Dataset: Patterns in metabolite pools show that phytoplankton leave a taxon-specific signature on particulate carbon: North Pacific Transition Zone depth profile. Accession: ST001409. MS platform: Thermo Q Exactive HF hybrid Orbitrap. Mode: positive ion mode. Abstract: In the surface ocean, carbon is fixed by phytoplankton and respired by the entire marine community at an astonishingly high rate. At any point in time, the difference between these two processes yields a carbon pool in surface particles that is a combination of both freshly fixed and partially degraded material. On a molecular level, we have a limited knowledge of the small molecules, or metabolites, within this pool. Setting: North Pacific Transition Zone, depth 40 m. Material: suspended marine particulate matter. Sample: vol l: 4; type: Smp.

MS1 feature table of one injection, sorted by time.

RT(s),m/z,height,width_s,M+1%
333,247.167,1.8e5,238,-
333,312.828,1.5e5,11,-
333,315.043,1.5e5,17,-
333,420.866,1.3e5,13,-
333,277.935,1.3e5,15,-
333,312.910,1.1e5,28,-
333,239.944,1.0e5,19,-
333,101.108,9.9e4,33,-
333,391.284,9.2e4,22,-
333,400.992,8.8e4,12,-
333,591.644,8.1e4,4,-
333,82.053,7.6e4,150,-
333,490.984,6.9e4,11,-
334,219.899,3.8e5,20,-
334,504.709,3.8e5,8,-
334,331.934,3.4e5,13,-
334,329.936,3.1e5,13,-
334,160.037,2.9e5,12,-
334,281.821,2.7e5,11,-
334,234.912,2.1e5,17,-
334,500.713,2.1e5,7,-
334,241.003,2.0e5,18,-
334,368.822,1.9e5,14,-
334,236.910,1.9e5,13,-
334,533.800,1.8e5,18,-
334,91.042,1.6e5,18,-
334,531.802,1.6e5,13,-
334,226.988,1.4e5,13,-
334,370.820,1.4e5,16,-
334,366.823,1.3e5,13,-
334,243.002,1.3e5,10,-
334,547.815,1.3e5,16,-
334,249.135,1.3e5,17,-
335,283.819,3.3e5,12,-
335,105.954,2.1e5,31,-
335,227.533,1.5e5,15,-
335,266.223,1.4e5,13,-
335,253.941,1.2e5,18,-
335,593.642,9.5e4,8,-
335,107.061,9.0e4,253,-
335,372.752,8.9e4,9,-
335,235.075,2.1e5,15,-
335,149.014,1.7e5,37,-
335,196.885,1.6e5,16,-
335,414.989,1.4e5,28,-
335,133.076,1.0e5,14,-
335,91.095,8.2e4,8,-
336,137.904,1.6e5,15,-
336,297.085,1.5e5,11,-
336,275.937,1.2e5,22,-
337,137.935,3.0e5,19,-
337,277.890,2.8e5,72,-
337,207.124,1.5e5,255,-
337,545.818,1.3e5,19,-
337,120.064,1.2e5,22,-
337,237.946,1.2e5,13,-
337,339.921,8.9e4,32,-
337,317.042,8.9e4,11,-
337,418.869,8.7e4,15,-
337,255.939,8.5e4,9,-
338,78.035,3.6e5,16,-
338,110.060,2.5e5,35,-
338,385.110,2.4e5,13,-
338,407.092,2.2e5,14,-
338,398.994,2.0e5,27,-
338,167.007,1.6e5,18,-
338,92.050,1.5e5,20,-
338,166.073,1.3e5,17,-
338,131.118,1.2e5,10,-
338,333.932,1.1e5,9,-
338,219.080,1.0e5,13,-
338,356.938,9.6e4,8,-
338,85.085,8.5e4,65,-
339,95.069,3.6e5,20,-
339,137.971,2.8e5,7,-
339,308.161,2.2e5,19,-
339,618.179,2.1e5,14,-
339,260.161,2.1e5,88,-
339,86.097,8.4e4,10,-
339,141.066,8.2e4,15,-
339,384.978,6.9e4,38,-
339,549.814,6.2e4,11,-
340,92.037,3.8e5,396,-
340,137.968,1.8e5,21,-
340,138.176,1.7e5,9,-
340,196.004,1.7e5,14,-
340,80.050,1.5e5,76,-
340,187.004,1.5e5,16,-
340,189.124,8.6e4,17,-
340,201.052,7.9e4,27,-
340,422.184,7.3e4,9,-
341,279.890,3.3e5,74,-
341,150.103,1.3e5,186,-
341,168.113,9.5e4,65,-
341,531.673,8.9e4,7,-
341,96.056,7.1e4,65,-
341,636.748,7.0e4,9,-
343,164.082,9.2e4,65,-
343,180.113,9.1e4,56,-
343,162.103,8.2e4,63,-
